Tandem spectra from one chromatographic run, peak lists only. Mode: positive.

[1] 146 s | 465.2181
235.1479 (100), 331.1431 (94), 237.1647 (32), 220.1222 (30), 465.2194 (29), 223.1488 (19), 281.1059 (16), 313.1321 (11), 430.0924 (11), 361.2034 (8), 225.0679 (7), 119.0858 (7), 236.1493 (6), 145.0994 (5)

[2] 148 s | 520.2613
503.2318 (100), 377.0905 (86), 433.1515 (40), 520.2601 (32), 321.0276 (25), 147.0208 (6), 447.1674 (5), 335.1721 (2), 241.0620 (2)

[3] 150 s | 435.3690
239.1475 (100), 400.2828 (44), 133.0859 (28), 229.0030 (25), 417.3431 (17), 382.3194 (13), 89.0620 (13), 417.3298 (10), 193.1195 (7), 177.1184 (5), 147.1182 (4), 418.2125 (3), 418.2299 (3), 375.2476 (3)

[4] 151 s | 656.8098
639.3124 (100), 637.3057 (99), 656.8094 (36), 581.2410 (36), 583.2497 (36), 640.3126 (19), 654.3280 (16), 527.1833 (8), 582.2442 (8), 525.1799 (7), 584.2502 (6), 638.3052 (6), 648.2969 (5), 526.1852 (3)

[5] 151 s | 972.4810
637.3041 (100), 654.3319 (40), 972.4811 (31), 581.2426 (15), 638.3118 (5), 525.1764 (2)

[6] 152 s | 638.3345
582.2452 (100), 526.1830 (27), 581.2418 (17), 621.3101 (12), 525.1793 (10), 393.0848 (7), 337.0234 (7), 394.0882 (5), 470.1193 (5), 338.0266 (3), 469.1181 (2)

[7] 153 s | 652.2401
635.2889 (100), 579.2259 (10), 184.0735 (4), 637.3232 (2)

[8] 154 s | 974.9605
637.3042 (100), 974.9606 (78), 659.2861 (66), 654.3330 (23), 638.3071 (16), 581.2402 (13), 639.3102 (9), 966.4465 (5), 655.3359 (4), 640.3163 (4), 660.2893 (3), 656.3422 (3), 582.2400 (2)

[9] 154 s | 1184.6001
531.2733 (100), 1184.5983 (44), 548.2996 (14), 397.1996 (6), 637.3058 (5), 411.1794 (3), 119.0850 (3)

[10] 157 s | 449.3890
449.3952 (100), 59.0636 (19), 393.0858 (10), 337.0208 (6), 432.3164 (3), 414.3056 (1), 389.2288 (1), 414.3610 (1), 368.3452 (1), 366.2165 (1), 432.3529 (1), 413.2819 (1), 102.1314 (1), 432.3329 (1)

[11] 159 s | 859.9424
821.4166 (100), 859.9430 (22), 659.2874 (20), 637.3000 (18), 656.2681 (9), 735.2879 (7), 660.2936 (7), 656.2968 (5), 659.7945 (4), 829.9305 (4), 821.9277 (4), 744.2707 (4), 735.2599 (3), 532.2897 (2)

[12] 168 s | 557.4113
540.2573 (100), 557.4141 (37), 159.0802 (10), 484.1969 (8), 548.9008 (7), 160.0833 (5), 175.0157 (3), 231.0770 (3), 133.0854 (2)

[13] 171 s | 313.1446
149.0222 (100), 91.0558 (77), 313.1441 (65), 205.0848 (43), 296.2299 (13), 239.0757 (8), 295.2054 (8), 296.1943 (6), 260.2072 (4), 255.1460 (4), 59.0627 (3), 278.1849 (3), 59.0722 (2), 57.0728 (2)

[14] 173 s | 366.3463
59.0631 (100), 366.3474 (69), 279.0933 (59), 88.1124 (20), 349.2914 (8), 201.0451 (7), 223.1035 (4), 181.0619 (3), 282.1771 (3), 349.2320 (3), 331.2642 (3), 195.1178 (2)

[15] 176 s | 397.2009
397.1975 (100), 119.0850 (50), 380.3474 (22), 263.1289 (20), 133.0619 (12), 135.0757 (9), 379.3203 (6), 199.1114 (4), 296.2079 (4), 107.0844 (3), 117.0624 (3), 380.3188 (3), 157.1061 (3), 121.1013 (2)

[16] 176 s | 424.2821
424.2823 (100), 237.1472 (33), 266.1504 (12), 422.2629 (8), 407.3226 (4), 239.1482 (4), 222.1254 (3), 96.9931 (2), 315.2719 (2), 378.2797 (1), 282.1463 (1), 265.1409 (1), 133.0832 (1), 310.1455 (1)

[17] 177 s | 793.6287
408.3081 (100), 793.6270 (43), 221.1747 (29), 250.1776 (29), 266.1718 (13), 362.3024 (12), 406.2924 (11), 220.1663 (3), 222.1822 (3), 249.1696 (2)

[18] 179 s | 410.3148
410.3136 (100), 251.1787 (34), 252.1824 (30), 222.1787 (26), 221.1724 (23), 250.1753 (22), 408.2993 (18), 364.3061 (18), 223.1816 (18), 268.1798 (10), 267.1739 (9), 81.0184 (8), 220.1681 (5), 362.2967 (5)

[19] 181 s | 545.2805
435.1686 (100), 545.2805 (52), 229.0021 (27), 183.0380 (12), 379.1091 (10), 327.1671 (9), 485.2983 (7), 326.1641 (6), 266.1422 (4), 165.0322 (4), 267.1407 (3), 296.1514 (3), 343.1644 (3), 282.1432 (2)

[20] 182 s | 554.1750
371.1010 (100), 355.0687 (69), 554.1749 (30), 223.0618 (25), 281.0511 (21), 266.9969 (16), 537.1559 (14), 519.1375 (8), 207.0319 (6), 297.0802 (6), 429.0939 (4), 341.0105 (3), 537.4416 (3), 445.1293 (2)

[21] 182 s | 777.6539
777.6501 (100), 392.3334 (49), 234.2034 (49), 250.1977 (23), 204.1937 (11), 205.2003 (11), 233.1956 (9), 390.3202 (8), 346.3302 (8), 206.2084 (5), 392.2882 (5), 391.2857 (4), 190.1765 (2), 318.3347 (2)

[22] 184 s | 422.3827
405.3574 (100), 422.3855 (98), 195.1219 (31), 223.1516 (11), 89.0613 (9), 359.3110 (8), 387.3240 (8), 133.0874 (8), 349.1046 (4), 405.3090 (3), 177.1121 (3), 127.1099 (2), 405.2584 (2), 107.0727 (2)

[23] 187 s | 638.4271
638.4277 (100), 59.0637 (15), 621.3106 (5), 582.2491 (3), 497.3856 (2), 526.1794 (1), 593.3705 (1), 184.0725 (1), 294.2092 (1)

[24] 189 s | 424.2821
323.2249 (100), 424.2801 (83), 237.1482 (45), 383.2446 (18), 266.1494 (11), 265.1803 (4), 364.2527 (4), 341.2367 (3), 222.1246 (3), 265.1445 (3), 96.9929 (3), 239.1452 (2), 407.3353 (2), 310.1382 (2)

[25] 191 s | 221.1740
133.1006 (100), 143.0567 (46), 101.0082 (35), 203.1197 (30), 109.1031 (29), 107.0898 (29), 105.0736 (28), 165.0863 (27), 161.0958 (26), 204.0794 (20), 77.0434 (18), 121.0666 (15), 193.1592 (10), 83.0043 (6)

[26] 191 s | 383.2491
323.2260 (100), 383.2523 (28), 341.2388 (3)

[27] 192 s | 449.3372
367.2822 (100), 449.3380 (72), 59.0632 (42), 389.2600 (41), 104.9940 (10), 408.3172 (8), 315.2294 (8), 393.0656 (3), 431.3922 (3), 408.2043 (2), 307.2517 (2), 221.1777 (2)

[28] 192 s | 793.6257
408.3074 (100), 221.1741 (55), 793.6260 (53), 250.1771 (47), 362.3028 (24), 266.1721 (22), 220.1668 (9), 294.1661 (7), 249.1684 (6), 222.1820 (6), 206.1506 (3), 334.3069 (2)

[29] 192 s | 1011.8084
667.5144 (100), 1011.8083 (93), 951.7678 (7), 727.5486 (5), 727.5314 (5), 951.8007 (4), 309.2084 (3), 668.5052 (3), 401.2678 (3), 951.6847 (2), 951.7117 (2), 635.4861 (2), 727.4703 (2)

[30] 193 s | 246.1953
229.1432 (100), 246.1971 (70), 169.0871 (36), 229.2020 (27), 123.0798 (27), 211.1310 (24), 229.1069 (22), 55.0574 (21), 187.0953 (18), 165.1568 (18), 176.1479 (15), 95.0876 (14), 129.0511 (14), 163.1482 (14)

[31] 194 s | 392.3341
234.2032 (100), 149.0222 (79), 150.0258 (42), 204.1920 (24), 250.1978 (20), 167.0327 (11), 205.2000 (10), 233.1975 (9), 59.0643 (7), 280.1631 (7), 206.2075 (6), 168.0370 (5), 279.1581 (4), 351.3064 (4)

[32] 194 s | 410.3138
410.3151 (100), 252.1841 (49), 222.1774 (48), 251.1793 (46), 221.1748 (37), 250.1780 (33), 223.1810 (31), 268.1789 (23), 364.3064 (19), 267.1775 (16), 81.0199 (15), 266.1728 (9), 296.1758 (7), 206.1522 (6)

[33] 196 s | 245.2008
228.1957 (100), 228.1674 (53), 164.1519 (41), 182.1626 (39), 175.1462 (29), 193.1586 (21), 211.1681 (20), 81.0723 (15), 227.1793 (14), 122.1048 (12), 83.0888 (12), 199.1919 (12), 95.0876 (10), 121.1035 (10)

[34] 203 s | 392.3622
149.0226 (100), 150.0261 (52), 167.0339 (14), 280.1598 (10), 392.3594 (8), 168.0364 (7), 59.0640 (5), 279.1590 (5), 71.0882 (3), 113.1334 (3), 262.1515 (3), 57.0742 (2)

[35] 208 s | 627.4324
627.4349 (100), 317.3220 (17), 318.3247 (11), 316.3160 (9), 59.0627 (6), 610.4219 (4), 592.4651 (2), 567.4559 (2), 567.1943 (2), 409.3430 (1), 565.1276 (1), 227.2061 (1), 503.2262 (1), 237.1052 (1)

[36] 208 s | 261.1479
98.9755 (100), 158.9960 (40), 140.0030 (34), 159.0321 (34), 160.0020 (31), 99.9793 (29), 141.0042 (26), 160.0370 (25), 220.0678 (19), 201.0258 (18), 200.0205 (17), 244.1217 (11), 203.1124 (10), 226.1520 (8)

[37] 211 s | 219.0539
98.9760 (100), 159.0337 (31), 158.9958 (28), 203.1411 (11), 54.9875 (6), 161.0923 (6), 202.1098 (5), 119.0878 (4), 159.0909 (4), 141.0935 (4), 145.1021 (3), 219.0535 (3), 161.1331 (3), 176.9969 (3)

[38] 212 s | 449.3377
449.3378 (100), 59.0632 (59), 408.2814 (10), 348.2579 (7), 431.3931 (3), 431.3775 (3), 165.0892 (2), 140.1067 (2), 153.0858 (2), 366.2064 (1), 59.0873 (1)

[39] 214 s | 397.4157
88.1135 (100), 397.4122 (25), 88.0794 (10), 323.2283 (6), 173.0411 (4), 337.2293 (4), 285.1643 (3), 155.0327 (3)

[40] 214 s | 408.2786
149.0231 (100), 391.2844 (63), 408.2782 (31), 167.0334 (16), 348.2602 (15), 279.1581 (11), 71.0871 (4), 261.1483 (4), 346.2432 (3), 113.1344 (2)

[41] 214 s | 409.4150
149.0228 (100), 392.2876 (85), 150.0255 (59), 100.1124 (48), 409.4095 (38), 349.2642 (21), 167.0326 (17), 280.1622 (12), 391.3650 (7), 168.0365 (7), 279.1570 (6), 392.3235 (5), 262.1484 (4), 83.0845 (4)

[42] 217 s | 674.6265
365.3242 (100), 674.6218 (49), 316.3178 (20), 316.1867 (6), 657.2694 (4), 364.3186 (3), 639.4753 (3), 657.4088 (2)

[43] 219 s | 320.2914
320.2932 (100), 200.0607 (5), 303.2336 (5), 285.1642 (4), 303.1921 (4), 285.1374 (4), 260.1209 (4), 125.0614 (3), 158.9983 (3), 275.2410 (3), 249.1790 (3), 303.2757 (2), 115.0710 (2), 194.0724 (2)

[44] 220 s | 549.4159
549.4149 (100), 540.9017 (26), 532.2756 (13), 489.2547 (12), 133.0863 (6), 89.0599 (4), 177.1091 (4), 414.7614 (3), 532.3792 (3), 547.3356 (3), 265.1630 (3), 119.0831 (3), 221.1399 (3), 397.2397 (3)

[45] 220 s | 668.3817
651.3557 (100), 668.3829 (20), 595.2919 (12), 353.1894 (5)

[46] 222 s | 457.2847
457.2823 (100), 323.2253 (59), 397.2891 (12), 397.2589 (11), 401.2199 (10), 337.2408 (8), 345.1563 (5), 440.2719 (2), 289.0979 (2)

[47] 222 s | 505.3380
496.8739 (100), 505.3357 (71), 133.0862 (24), 177.1130 (19), 89.0604 (17), 362.2227 (16), 488.2786 (15), 59.0639 (14), 459.2683 (11), 265.1641 (11), 503.2996 (10), 341.3433 (10), 503.7465 (9), 221.1361 (8)

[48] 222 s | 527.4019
527.4008 (100), 518.8880 (34), 133.0853 (7), 89.0612 (6), 177.1093 (6), 519.3813 (5), 199.1237 (4), 503.3031 (4), 221.1384 (3), 392.7489 (3), 360.2556 (2), 341.3443 (2), 328.2047 (2), 297.3174 (2)

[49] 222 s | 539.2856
479.2655 (100), 539.2873 (66), 405.2321 (17), 419.2505 (13), 59.0628 (12), 405.2008 (6), 381.2986 (4), 447.1891 (3), 495.2990 (2), 479.3348 (2)

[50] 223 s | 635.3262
635.3254 (100), 579.2662 (22), 523.2028 (14), 467.1372 (6), 219.1762 (5), 250.1804 (4), 241.1977 (3), 335.1809 (3), 223.0567 (2), 417.1500 (2), 467.1543 (2), 163.1152 (2), 215.1434 (2), 579.2191 (2)

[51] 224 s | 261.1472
98.9771 (100), 99.9785 (53), 158.9955 (51), 160.0370 (51), 140.0008 (41), 141.0048 (28), 201.0642 (22), 226.1417 (22), 159.0339 (21), 160.0034 (18), 88.1136 (17), 200.0249 (15), 159.9952 (13), 244.1640 (13)

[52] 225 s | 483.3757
483.3748 (100), 474.8615 (52), 466.3436 (11), 133.0849 (8), 340.2071 (8), 177.1118 (7), 89.0616 (6), 221.1395 (3), 341.3402 (3), 348.7253 (3), 423.3304 (3), 459.2769 (2), 88.1133 (2), 397.2435 (2)

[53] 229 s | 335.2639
256.9648 (100), 149.0262 (81), 192.1135 (76), 252.1291 (58), 84.0774 (40), 335.2656 (40), 236.1680 (34), 234.1519 (22), 286.1646 (12), 275.0718 (12), 109.0989 (12)

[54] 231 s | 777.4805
777.4758 (100), 219.1731 (46), 648.3268 (42), 524.2748 (22), 704.3887 (21), 742.4422 (9), 179.1058 (9), 592.2658 (7), 686.3739 (6), 468.2086 (6), 163.1108 (5), 630.3123 (5), 217.1565 (5), 346.1781 (3)

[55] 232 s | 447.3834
447.3793 (100), 165.0928 (56), 429.3712 (30), 387.3661 (10), 151.0721 (5), 149.0221 (3), 411.3729 (2), 383.3828 (2), 166.0859 (2), 350.3404 (2), 137.0943 (2), 135.0746 (2), 205.1187 (1), 167.0331 (1)

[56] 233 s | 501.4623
501.4603 (100), 88.1138 (54), 111.0899 (8), 484.3545 (6), 59.0625 (4), 88.0785 (4), 483.3445 (3), 466.3772 (3), 441.3210 (3), 413.2713 (3), 375.9549 (3), 483.3989 (2), 334.3117 (2), 102.1286 (2)

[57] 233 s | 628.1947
371.1002 (100), 628.1927 (96), 355.0689 (85), 445.1197 (29), 223.0636 (24), 341.0181 (17), 281.0507 (15), 266.9983 (14), 429.0884 (13), 593.1619 (8), 297.0812 (8), 611.1680 (7), 207.0309 (4), 389.1126 (3)

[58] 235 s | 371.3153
371.3206 (100), 59.0635 (94), 336.3206 (50), 129.0565 (49), 337.3242 (24), 111.0437 (22), 354.2811 (18), 312.3192 (17), 88.1137 (15), 266.9939 (13), 354.3483 (13), 326.2986 (12), 354.3012 (11), 147.0645 (9)

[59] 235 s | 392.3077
149.0235 (100), 150.0269 (50), 167.0339 (13), 280.1619 (9), 168.0376 (8), 279.1591 (4), 71.0878 (4), 113.1319 (3), 262.1518 (2), 57.0727 (2)

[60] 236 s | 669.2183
669.2236 (100), 219.1744 (96), 596.3708 (25), 59.0632 (13), 609.3158 (11), 652.3740 (5), 607.1129 (3), 596.4006 (3), 279.1198 (3), 413.2701 (2), 462.9149 (2)

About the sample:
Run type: pooled QC
Data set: Metabolomics Workbench ST000819 - GNPS - Looking for changes in lipid levels with knock out of ACADM (shACADM) (part II)
MassIVE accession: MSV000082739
